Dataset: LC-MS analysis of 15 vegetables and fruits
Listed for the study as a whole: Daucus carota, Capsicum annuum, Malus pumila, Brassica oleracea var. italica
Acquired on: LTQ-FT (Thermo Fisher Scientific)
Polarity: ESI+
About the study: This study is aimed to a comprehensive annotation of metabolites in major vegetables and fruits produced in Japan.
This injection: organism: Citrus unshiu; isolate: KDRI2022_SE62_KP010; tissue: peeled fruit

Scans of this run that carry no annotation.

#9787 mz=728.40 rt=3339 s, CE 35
strong (>30%): 615.29 700.55 710.47
medium (5-30%): 502.29 613.40 631.43
weak (<5%): 264.16 282.21 339.24 356.26 474.42 484.29 565.40 587.38 597.44 599.42 682.49 684.54 692.44

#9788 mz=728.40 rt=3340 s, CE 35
strong (>30%): 615.39 700.46 701.44 710.44
medium (5-30%): 282.16 356.31 474.37 502.32 503.36 613.29 616.44 631.38 692.51 711.54
weak (<5%): 264.20 334.28 339.30 403.13 484.39 500.34 501.60 518.28 565.29 587.37 597.49 599.44 614.50 632.42 682.54 683.44 684.43

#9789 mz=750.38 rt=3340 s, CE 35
strong (>30%): 722.50 732.52
medium (5-30%): 609.44 704.47 720.50 721.64 723.56 733.47
weak (<5%): 636.71 637.51 692.35 706.52

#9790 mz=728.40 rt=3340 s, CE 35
strong (>30%): 701.39 702.48 711.38
medium (5-30%): 282.14 502.18 503.31 614.49 615.54 616.39 617.42 632.43 712.51
weak (<5%): 265.06 283.11 339.11 356.34 474.33 475.38 504.32 566.34 588.39 598.37 600.49 631.83 633.41 683.47 684.53 685.54 693.36

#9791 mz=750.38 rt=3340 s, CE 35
strong (>30%): 722.51 732.44 733.45
medium (5-30%): 609.36 637.41 720.49 721.64 723.47 734.51
weak (<5%): 610.46 636.53 692.55 704.55 705.56 724.48

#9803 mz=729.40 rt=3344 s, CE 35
strong (>30%): 615.37 700.45 701.51 710.40
medium (5-30%): 282.13 474.28 484.26 502.25 503.36 613.28 616.34 631.34 692.38 711.46
weak (<5%): 264.12 339.18 356.25 565.48 587.40 599.53 614.47 632.46 682.50 683.38 684.52 693.46

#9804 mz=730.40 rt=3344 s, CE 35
strong (>30%): 701.42 711.43
medium (5-30%): 282.18 502.31 503.29 614.30 615.39 616.36 617.39 632.43 693.43 702.48 712.48
weak (<5%): 264.26 283.24 356.19 475.40 485.45 504.42 566.37 588.50 598.32 599.38 600.42 633.36 683.55 684.43 685.52

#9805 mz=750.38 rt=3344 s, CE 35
strong (>30%): 722.37 732.45
medium (5-30%): 609.39 704.50 720.45 723.45 733.45
weak (<5%): 636.43 637.33 692.51

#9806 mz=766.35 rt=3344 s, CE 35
strong (>30%): 738.48 748.41
medium (5-30%): 653.30 736.36 737.66 739.55 749.43
weak (<5%): 625.32 652.44 708.42 720.37

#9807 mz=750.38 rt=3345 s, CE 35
strong (>30%): 722.53 732.48 733.46
medium (5-30%): 609.43 704.55 720.47 721.75 723.47 734.47
weak (<5%): 610.44 637.36 692.43 705.50 706.52 724.56

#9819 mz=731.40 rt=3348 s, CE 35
strong (>30%): 702.42 712.39
medium (5-30%): 503.45 504.34 615.32 616.47 617.38 618.36 633.39 694.38 703.49 713.53
weak (<5%): 282.15 283.23 356.31 475.28 476.40 486.29 501.84 502.55 567.50 589.52 599.35 600.33 601.41 614.40 632.34 684.47 685.49 686.41 700.41

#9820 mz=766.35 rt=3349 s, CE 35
strong (>30%): 738.48 748.42
medium (5-30%): 720.48 736.42 737.70 739.48 749.50
weak (<5%): 625.34 652.65 653.34 708.60 722.41

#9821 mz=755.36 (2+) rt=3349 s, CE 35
strong (>30%): 728.42 782.37
medium (5-30%): 611.26 724.58 729.54 736.49 780.25 781.49
weak (<5%): 542.30 543.30 610.33 612.36 613.36 614.40 725.42 726.44 734.53

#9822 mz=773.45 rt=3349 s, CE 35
strong (>30%): 753.49
medium (5-30%): 743.42
weak (<5%): 399.29 547.31 729.80 755.33 773.28

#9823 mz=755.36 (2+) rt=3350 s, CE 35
strong (>30%): 728.40 729.47 782.31
medium (5-30%): 611.30 781.51 783.23
weak (<5%): 543.29 612.31

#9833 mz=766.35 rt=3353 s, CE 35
strong (>30%): 738.35 748.43
medium (5-30%): 653.33 736.36 739.48 749.40
weak (<5%): 625.39 708.42 720.44 722.53

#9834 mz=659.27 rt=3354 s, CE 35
strong (>30%): 393.30 411.19 419.33 437.20 455.26 515.27 555.25 581.18 599.24 613.21
medium (5-30%): 215.18 269.14 321.25 327.27 333.17 345.20 349.33 351.23 359.26 363.29 367.26 373.26 375.29 377.13 391.20 401.23 409.16 471.12 535.28 537.19 553.37 563.22 584.17 615.23 623.33 641.36

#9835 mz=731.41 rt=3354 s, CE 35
strong (>30%): 702.45 712.40
medium (5-30%): 282.23 503.30 504.28 615.52 616.42 617.31 618.48 633.35 701.68 703.42 713.40
weak (<5%): 283.26 284.11 357.28 475.34 476.35 502.22 505.39 566.58 589.54 599.51 600.40 601.50 614.81 684.37 685.42 686.40 694.38 700.69 710.38

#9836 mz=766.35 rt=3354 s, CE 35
strong (>30%): 738.44 739.43 748.41 749.42
medium (5-30%): 653.21 736.49 737.52 750.40
weak (<5%): 625.49 708.45 720.57 721.58 722.48 740.43

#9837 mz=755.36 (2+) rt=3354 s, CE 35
strong (>30%): 728.37 782.33
medium (5-30%): 611.39 724.43 729.49 736.47 780.31 781.50
weak (<5%): 543.30 610.29 613.18 726.46 734.39

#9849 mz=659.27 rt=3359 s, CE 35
strong (>30%): 391.29 393.23 411.25 419.31 437.31 515.19 555.32 581.30 599.37 613.21 641.13
medium (5-30%): 215.05 230.97 269.17 279.13 307.26 349.14 351.10 363.11 373.28 375.27 377.30 395.13 401.25 409.14 413.28 455.08 471.24 519.38 535.31 537.35 553.25 563.24 595.29 615.28 623.34

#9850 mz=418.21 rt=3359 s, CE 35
strong (>30%): 134.96 404.12
medium (5-30%): 126.91 151.90 230.86 249.02 284.10 365.14 383.06 389.27
weak (<5%): 144.90 248.36 306.79 355.24 386.19 400.29

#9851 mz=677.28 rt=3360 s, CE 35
strong (>30%): 369.15 393.33 411.25 429.26 537.29 555.29 599.48 617.14 659.21
medium (5-30%): 231.20 341.35 351.37 365.18 367.08 375.31 395.12 407.31 413.22 419.31 437.27 455.17 469.34 471.38 473.34 495.33 501.38 515.48 553.28 571.38 580.27 581.34 596.10 613.33 615.14 631.23 641.07

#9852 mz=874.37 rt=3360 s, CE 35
strong (>30%): 599.26 617.25 635.35 659.08 676.72
medium (5-30%): 263.02 304.05 361.45 363.08 367.01 391.07 406.22 411.29 497.54 507.26 514.84 529.34 536.71 571.04 597.07 607.29 613.88 630.97 640.79 648.64 677.38 694.74 760.11 762.28 784.41 828.44 830.85 838.44 855.46 856.70
weak (<5%): 515.56

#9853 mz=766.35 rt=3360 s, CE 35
strong (>30%): 738.45 748.37 749.43
medium (5-30%): 653.32 736.43 737.51 739.44 750.51
weak (<5%): 720.45 722.45 740.52

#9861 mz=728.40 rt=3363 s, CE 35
strong (>30%): 615.27 700.46 710.46
medium (5-30%): 282.11 419.21 420.25 421.23 474.41 502.34 597.41 613.34 631.29 692.45
weak (<5%): 264.28 356.30 422.32 484.34 565.34 587.38 599.46 682.49 683.41 684.52

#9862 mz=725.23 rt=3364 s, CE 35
strong (>30%): 419.23
weak (<5%): 389.15 404.15

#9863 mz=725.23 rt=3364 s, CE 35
strong (>30%): 419.22
medium (5-30%): 420.24
weak (<5%): 404.18

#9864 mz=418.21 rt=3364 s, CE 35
strong (>30%): 134.94 389.11 404.24
medium (5-30%): 151.94 230.97 249.03 284.13 386.04
weak (<5%): 126.91 145.08 248.37 307.15 355.16 365.14 371.10 400.21 401.25

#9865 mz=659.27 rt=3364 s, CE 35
strong (>30%): 393.24 411.22 419.15 437.38 471.24 515.23 537.39 555.24 581.32 599.21 613.16
medium (5-30%): 187.15 213.19 215.18 229.21 263.01 289.04 305.39 341.18 363.33 369.15 373.23 375.24 377.24 391.20 395.37 401.20 409.15 455.17 501.39 518.91 535.41 563.17 569.37 615.25 641.14

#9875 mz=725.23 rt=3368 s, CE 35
strong (>30%): 419.21
weak (<5%): 389.29 404.20

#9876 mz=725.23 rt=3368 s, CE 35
strong (>30%): 419.19
medium (5-30%): 420.23
weak (<5%): 404.19

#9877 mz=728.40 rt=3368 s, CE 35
strong (>30%): 420.23 615.31 700.46 710.40
medium (5-30%): 282.20 419.23 421.25 422.31 474.37 502.26 613.40 631.41 692.44
weak (<5%): 264.18 339.26 356.10 484.36 500.27 565.49 587.46 597.32 599.46 682.48 683.42 684.49

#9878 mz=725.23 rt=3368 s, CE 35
strong (>30%): 419.23 420.21
medium (5-30%): 421.27

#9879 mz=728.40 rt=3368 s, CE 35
strong (>30%): 615.28 700.45 701.43 710.42
medium (5-30%): 282.16 356.20 421.28 422.23 502.30 503.28 616.34 631.35 711.47
weak (<5%): 264.24 339.23 419.08 420.19 423.30 474.42 565.44 587.51 597.41 599.43 613.30 632.34 682.49 683.44 684.48 685.58 692.31 693.49

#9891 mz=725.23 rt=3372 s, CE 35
strong (>30%): 419.22
weak (<5%): 389.21 404.24

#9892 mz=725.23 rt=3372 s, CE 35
strong (>30%): 419.16
medium (5-30%): 420.18
weak (<5%): 404.16

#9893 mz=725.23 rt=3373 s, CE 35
strong (>30%): 419.22 420.21
medium (5-30%): 421.15
weak (<5%): 405.19

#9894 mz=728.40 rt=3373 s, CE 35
strong (>30%): 419.23 420.23 421.23 422.21 615.29 700.46 710.46
medium (5-30%): 282.16 502.25 597.47 613.42 631.43
weak (<5%): 264.17 339.24 356.27 391.06 405.32 447.26 474.38 484.29 500.18 565.41 587.45 599.37 682.37 683.36 692.36

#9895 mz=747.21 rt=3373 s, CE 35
strong (>30%): 441.16 603.22 685.25 687.26
medium (5-30%): 329.14 411.11 426.12 645.22 717.29 719.29 729.26 732.26
weak (<5%): 585.28 657.32 686.17 688.40
